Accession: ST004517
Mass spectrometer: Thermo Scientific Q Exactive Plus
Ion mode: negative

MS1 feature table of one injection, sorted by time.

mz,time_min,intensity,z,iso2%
381.115,0.78,1.0e6,-,-
259.013,0.78,1.0e6,-,-
108.902,0.78,9.7e5,-,-
171.041,0.78,9.5e5,-,-
206.067,0.78,9.2e5,-,-
189.052,0.78,8.6e5,-,-
147.043,0.78,7.6e5,-,-
311.110,0.78,7.5e5,-,-
293.099,0.78,7.3e5,-,-
304.071,0.78,7.2e5,-,-
210.008,0.78,7.0e5,-,-
232.094,0.78,6.5e5,-,-
286.060,0.78,6.1e5,-,-
312.094,0.78,5.8e5,-,-
337.125,0.78,5.2e5,-,-
192.052,0.78,4.6e5,-,-
125.001,0.78,4.4e5,-,-
167.997,0.78,3.5e5,-,-
421.066,0.78,2.7e5,-,-
370.099,0.78,2.1e5,-,-
344.146,0.79,1.1e6,-,-
369.068,0.79,1.0e6,-,-
248.078,0.79,1.0e6,-,-
162.077,0.79,9.8e5,-,-
204.051,0.79,9.4e5,-,-
143.035,0.79,8.6e5,-,-
442.103,0.79,7.5e5,-,-
255.072,0.79,7.4e5,-,-
294.083,0.79,7.2e5,-,-
88.988,0.79,7.2e5,-,-
208.046,0.79,6.6e5,-,-
87.008,0.79,6.4e5,-,-
628.176,0.79,6.1e5,-,-
354.152,0.79,6.1e5,-,-
332.146,0.79,6.0e5,-,-
266.968,0.79,5.5e5,-,-
537.169,0.79,5.4e5,-,-
318.131,0.79,5.1e5,-,-
213.008,0.79,4.9e5,-,-
371.083,0.79,4.8e5,-,-
318.050,0.79,4.7e5,-,-
189.088,0.79,4.1e5,-,-
307.115,0.79,3.4e5,-,-
407.142,0.79,3.3e5,-,-
317.065,0.79,3.2e5,-,-
471.076,0.79,3.1e5,-,-
323.110,0.79,3.0e5,-,-
94.981,0.80,8.1e5,-,-
264.073,0.80,7.4e5,-,-
416.141,0.80,7.3e5,-,-
325.078,0.80,6.0e5,-,-
517.141,0.80,5.9e5,-,-
185.057,0.80,5.8e5,-,-
446.152,0.80,5.7e5,-,-
436.157,0.80,5.0e5,-,-
636.199,0.80,4.1e5,-,-
701.190,0.80,3.7e5,-,-
404.104,0.81,1.0e6,-,-
503.162,0.81,9.1e5,-,-
423.127,0.81,8.4e5,-,-
315.094,0.81,7.0e5,-,-
297.083,0.81,6.1e5,-,-
98.025,0.81,5.2e5,-,-
518.173,0.81,5.0e5,-,-
389.131,0.81,4.8e5,-,-
222.044,0.81,3.8e5,-,-
622.220,0.81,3.5e5,-,-
373.100,0.81,3.3e5,-,-
397.092,0.81,3.0e5,-,-
261.073,0.83,9.8e5,-,-
489.146,0.83,9.6e5,-,-
313.114,0.83,8.8e5,-,-
349.090,0.83,8.7e5,-,-
305.136,0.83,8.4e5,-,-
395.131,0.83,8.2e5,-,-
371.120,0.83,7.9e5,-,-
430.157,0.83,7.9e5,-,-
458.152,0.83,7.8e5,-,-
385.099,0.83,7.7e5,-,-
519.157,0.83,5.1e5,-,-
351.087,0.83,4.5e5,-,-
343.125,0.83,4.4e5,-,-
285.083,0.83,4.1e5,-,-
335.110,0.83,3.4e5,-,-
309.083,0.83,2.6e5,-,-
253.093,0.83,2.4e5,-,-
429.125,0.83,1.9e5,-,-
187.036,0.84,9.9e5,-,-
235.046,0.84,8.5e5,-,-
339.094,0.84,8.3e5,-,-
174.041,0.84,7.9e5,-,-
323.099,0.84,7.5e5,-,-
423.162,0.84,7.5e5,-,-
353.073,0.84,6.9e5,-,-
281.088,0.84,6.6e5,-,-
299.099,0.84,5.7e5,-,-
174.077,0.84,5.6e5,-,-
443.142,0.84,5.4e5,-,-
379.136,0.84,5.3e5,-,-
245.078,0.84,4.8e5,-,-
234.062,0.84,4.5e5,-,-
85.029,0.84,4.2e5,-,-
401.131,0.84,3.9e5,-,-
352.135,0.84,3.9e5,-,-
368.120,0.84,3.6e5,-,-
363.141,0.84,3.6e5,-,-
305.099,0.84,3.6e5,-,-
340.125,0.84,3.5e5,-,-
173.057,0.84,3.5e5,-,-
295.104,0.84,3.3e5,-,-
365.157,0.84,3.2e5,-,-
165.077,0.84,2.3e5,-,-
349.125,0.85,1.1e6,-,-
231.099,0.85,1.0e6,-,-
230.067,0.85,1.0e6,-,-
303.120,0.85,9.0e5,-,-
201.088,0.85,8.8e5,-,-
526.252,0.85,8.3e5,-,-
171.041,0.85,8.3e5,-,-
262.093,0.85,8.2e5,-,-
111.009,0.85,8.0e5,-,-
114.056,0.85,8.0e5,-,-
464.189,0.85,7.8e5,-,-
200.057,0.85,7.7e5,-,-
216.051,0.85,7.4e5,-,-
181.070,0.85,6.5e5,-,-
219.051,0.85,6.1e5,-,-
434.178,0.85,6.1e5,-,-
257.078,0.85,6.0e5,-,-
343.174,0.85,6.0e5,-,-
470.152,0.85,6.0e5,-,-
391.136,0.85,5.9e5,-,-
300.084,0.85,5.7e5,-,-
192.034,0.85,5.6e5,-,-
382.136,0.85,5.5e5,-,-
554.140,0.85,5.3e5,-,-
534.242,0.85,5.3e5,-,-
278.088,0.85,5.2e5,-,-
396.115,0.85,4.9e5,-,-
291.084,0.85,4.9e5,-,-
710.347,0.85,4.9e5,-,-
307.104,0.85,4.8e5,-,-
213.052,0.85,4.7e5,-,-
421.183,0.85,4.5e5,-,-
337.078,0.85,4.5e5,-,-
389.120,0.85,4.4e5,-,-
215.056,0.85,4.3e5,-,-
442.157,0.85,4.3e5,-,-
420.199,0.85,4.2e5,-,-
232.083,0.85,4.1e5,-,-
306.083,0.85,4.0e5,-,-
360.130,0.85,4.0e5,-,-
589.236,0.85,3.9e5,-,-
288.120,0.85,3.9e5,-,-
381.133,0.85,3.9e5,-,-
276.073,0.85,3.8e5,-,-
249.062,0.85,3.8e5,-,-
316.152,0.85,3.5e5,-,-
307.067,0.85,3.4e5,-,-
361.090,0.85,3.4e5,-,-
317.099,0.85,3.3e5,-,-
265.057,0.85,3.3e5,-,-
346.126,0.85,3.2e5,-,-
201.125,0.85,3.1e5,-,-
331.079,0.85,3.0e5,-,-
333.094,0.85,2.8e5,-,-
233.067,0.85,2.4e5,-,-
293.088,0.85,2.3e5,-,-
535.226,0.85,2.2e5,-,-
258.063,0.85,2.0e5,-,-
324.094,0.86,7.6e5,-,-
173.009,0.86,4.5e5,-,-
144.067,0.86,3.6e5,-,-
185.046,0.88,4.7e5,-,-
248.024,0.89,7.2e5,-,-
259.023,0.89,5.9e5,-,-
269.088,0.89,3.6e5,-,-
265.093,0.89,3.6e5,-,-
121.030,0.89,3.1e5,-,-
310.114,0.89,2.9e5,-,-
165.023,0.89,2.0e5,-,-
277.060,0.90,6.8e5,-,-
460.230,0.90,6.5e5,-,-
441.188,0.90,4.8e5,-,-
292.140,0.90,4.6e5,-,-
352.071,0.90,4.1e5,-,-
277.120,0.90,3.9e5,-,-
666.227,0.90,3.9e5,-,-
194.050,0.90,3.8e5,-,-
159.030,0.90,3.7e5,-,-
204.034,0.90,3.5e5,-,-
331.115,0.90,3.1e5,-,-
373.089,0.90,2.9e5,-,-
309.110,0.90,2.6e5,-,-
439.172,0.90,2.6e5,-,-
288.073,0.90,2.4e5,-,-
279.057,0.90,2.3e5,-,-
386.168,0.90,2.2e5,-,-
569.247,0.90,1.8e5,-,-
557.283,0.90,1.7e5,-,-
366.105,0.90,1.7e5,-,-
444.162,0.90,1.5e5,-,-
203.057,0.90,1.5e5,-,-
284.126,0.90,1.4e5,-,-
94.030,0.90,1.1e5,-,-
215.140,0.92,6.2e5,-,-
147.066,0.92,4.7e5,-,-
417.152,0.92,4.3e5,-,-
224.057,0.92,4.3e5,-,-
187.025,0.92,3.3e5,-,-
336.094,0.92,3.0e5,-,-
304.079,0.92,2.7e5,-,-
370.126,0.92,2.2e5,-,-
145.051,0.92,2.1e5,-,-
214.072,0.92,1.8e5,-,-
234.099,0.92,1.7e5,-,-
214.049,0.92,1.5e5,-,-
171.030,0.92,1.4e5,-,-
201.041,0.92,1.3e5,-,-
230.013,0.92,1.2e5,-,-
291.073,0.93,6.5e5,-,-
122.025,0.93,4.3e5,-,-
211.073,0.93,3.8e5,-,-
138.020,0.93,2.9e5,-,-
99.009,0.93,2.5e5,-,-
375.141,0.93,2.0e5,-,-
242.068,0.93,1.3e5,-,-
262.039,0.94,4.6e5,-,-
157.051,0.94,4.4e5,-,-
357.094,0.94,3.9e5,-,-
125.036,0.94,3.8e5,-,-
386.147,0.94,3.7e5,-,-
363.178,0.94,2.9e5,-,-
359.110,0.94,2.6e5,-,-
299.136,0.94,2.5e5,-,-
173.082,0.94,2.2e5,-,-
244.131,0.94,1.5e5,-,-
202.109,0.94,1.1e5,-,-
233.103,0.94,1.0e5,-,-
299.089,0.94,1.0e5,-,-
112.986,0.96,8.4e5,-,-
389.073,0.96,4.2e5,-,-
359.062,0.96,4.1e5,1,-
389.193,0.96,3.9e5,-,-
450.210,0.96,3.5e5,1,-
520.252,0.96,2.1e5,-,-
277.087,0.97,3.5e5,-,-
328.116,0.97,2.7e5,-,-
231.135,0.97,2.0e5,-,-
184.062,0.98,3.3e5,-,-
334.105,0.98,2.1e5,-,-
218.013,0.98,1.4e5,-,-
326.125,0.98,1.3e5,-,-
258.146,0.98,1.2e5,-,-
187.109,1.00,5.7e5,1,-
207.088,1.00,2.5e5,-,-
179.039,1.00,1.3e5,-,-
227.141,1.01,1.2e5,-,-
218.104,1.02,2.9e5,1,-
165.075,1.04,2.4e5,-,-
158.979,1.07,3.1e5,1,14
174.956,1.07,1.5e5,-,-
145.098,1.07,1.3e5,-,-
198.937,1.12,4.1e5,-,-
146.966,1.13,1.0e5,-,-
207.931,1.15,2.3e5,-,-
190.929,1.16,2.0e5,-,-
146.939,1.17,1.3e5,-,-
88.988,1.18,6.9e5,-,-
235.926,1.19,2.2e5,-,-
280.104,1.23,4.6e5,1,-
121.030,1.23,1.9e5,-,-
289.018,1.23,9.9e4,-,-
238.057,1.25,1.9e5,-,-
319.984,1.25,1.6e5,-,-
282.994,1.25,1.0e5,-,-
221.067,1.25,6.4e5,1,-
158.046,1.27,1.0e6,-,-
493.180,1.27,1.0e6,1,-
357.105,1.27,9.3e5,-,-
392.113,1.27,9.2e5,1,-
154.015,1.27,8.4e5,-,-
116.072,1.27,8.3e5,-,-
114.056,1.27,8.1e5,-,-
295.067,1.27,8.1e5,-,-
218.067,1.27,7.9e5,-,-
185.093,1.27,7.7e5,-,-
264.074,1.27,7.7e5,-,-
150.042,1.27,7.6e5,-,-
343.090,1.27,7.5e5,-,-
319.115,1.27,7.5e5,1,-
139.051,1.27,7.5e5,-,-
200.057,1.27,7.3e5,-,-
356.121,1.27,7.3e5,-,-
144.030,1.27,7.1e5,-,-
111.009,1.27,7.1e5,-,-
304.104,1.27,6.9e5,-,-
216.051,1.27,6.7e5,-,-
347.110,1.27,6.6e5,-,-
248.024,1.27,6.6e5,-,-
204.051,1.27,6.6e5,-,-
307.104,1.27,6.2e5,-,-
343.174,1.27,6.1e5,-,-
534.158,1.27,6.1e5,-,-
404.131,1.27,5.8e5,-,-
300.084,1.27,5.8e5,-,-
292.104,1.27,5.8e5,-,-
176.039,1.27,5.7e5,-,-
242.079,1.27,5.7e5,-,-
236.078,1.27,5.6e5,-,-
301.104,1.27,5.6e5,-,-
207.051,1.27,5.5e5,-,-
262.093,1.27,5.2e5,-,-
237.062,1.27,5.2e5,-,-
321.083,1.27,5.1e5,-,-
350.110,1.27,5.0e5,-,-
391.136,1.27,4.9e5,-,-
201.088,1.27,4.7e5,-,-
192.034,1.27,4.7e5,-,-
110.025,1.27,4.7e5,-,-
204.034,1.27,4.6e5,-,-
174.041,1.27,4.6e5,-,-
159.030,1.27,4.5e5,-,-
549.168,1.27,4.5e5,1,-
337.114,1.27,4.5e5,-,-
306.083,1.27,4.4e5,-,-
185.046,1.27,4.4e5,-,-
275.089,1.27,4.4e5,-,-
164.058,1.27,4.0e5,-,-
150.040,1.27,3.9e5,-,-
85.030,1.27,3.9e5,-,-
671.282,1.27,3.8e5,-,-
369.104,1.27,3.8e5,-,-
365.120,1.27,3.6e5,-,-
437.141,1.27,3.5e5,-,-
285.084,1.27,3.5e5,-,-
275.125,1.27,3.4e5,-,-
173.009,1.27,3.3e5,-,-
358.090,1.27,3.3e5,-,-
94.030,1.27,3.2e5,-,-
190.018,1.27,3.2e5,-,-
173.093,1.27,3.1e5,-,-
323.099,1.27,3.1e5,-,-
407.131,1.27,3.1e5,-,-
363.141,1.27,3.1e5,-,-
187.036,1.27,3.0e5,-,-
393.152,1.27,3.0e5,-,-
278.125,1.27,2.9e5,-,-
330.095,1.27,2.9e5,-,-
315.168,1.27,2.9e5,-,-
219.051,1.27,2.8e5,-,-
190.072,1.27,2.8e5,-,-
661.184,1.27,2.8e5,-,-
371.120,1.27,2.8e5,-,-
377.084,1.27,2.7e5,-,-
228.099,1.27,2.7e5,-,-
308.099,1.27,2.7e5,-,-
286.068,1.27,2.7e5,-,-
251.078,1.27,2.6e5,-,-
171.078,1.27,2.6e5,-,-
220.083,1.27,2.6e5,-,-
265.093,1.27,2.5e5,-,-
349.126,1.27,2.5e5,-,-
126.020,1.27,2.5e5,-,-
92.025,1.27,2.5e5,-,-
249.062,1.27,2.5e5,-,-
112.040,1.27,2.5e5,-,-
311.099,1.27,2.5e5,-,-
373.136,1.27,2.5e5,-,-
278.088,1.27,2.5e5,-,-
242.115,1.27,2.5e5,-,-
353.073,1.27,2.4e5,-,-
217.083,1.27,2.4e5,-,-
189.004,1.27,2.4e5,-,-
231.063,1.27,2.4e5,-,-
213.052,1.27,2.3e5,-,-
409.146,1.27,2.3e5,-,-
188.093,1.27,2.3e5,-,-
677.178,1.27,2.3e5,-,-
335.062,1.27,2.2e5,-,-
432.126,1.27,2.2e5,-,-
288.120,1.27,2.2e5,-,-
247.094,1.27,2.2e5,-,-
217.036,1.27,2.2e5,-,-
304.068,1.27,2.2e5,-,-
187.073,1.27,2.2e5,-,-
487.168,1.27,2.2e5,-,-
131.046,1.27,2.1e5,-,-
710.347,1.27,2.1e5,-,-
262.039,1.27,2.1e5,-,-
332.146,1.27,2.1e5,-,-
116.035,1.27,2.1e5,-,-
250.093,1.27,2.1e5,-,-
515.161,1.27,2.1e5,-,-
401.131,1.27,2.0e5,-,-
300.120,1.27,2.0e5,-,-
322.114,1.27,2.0e5,-,-
379.136,1.27,2.0e5,-,-
281.088,1.27,2.0e5,-,-
375.105,1.27,2.0e5,-,-
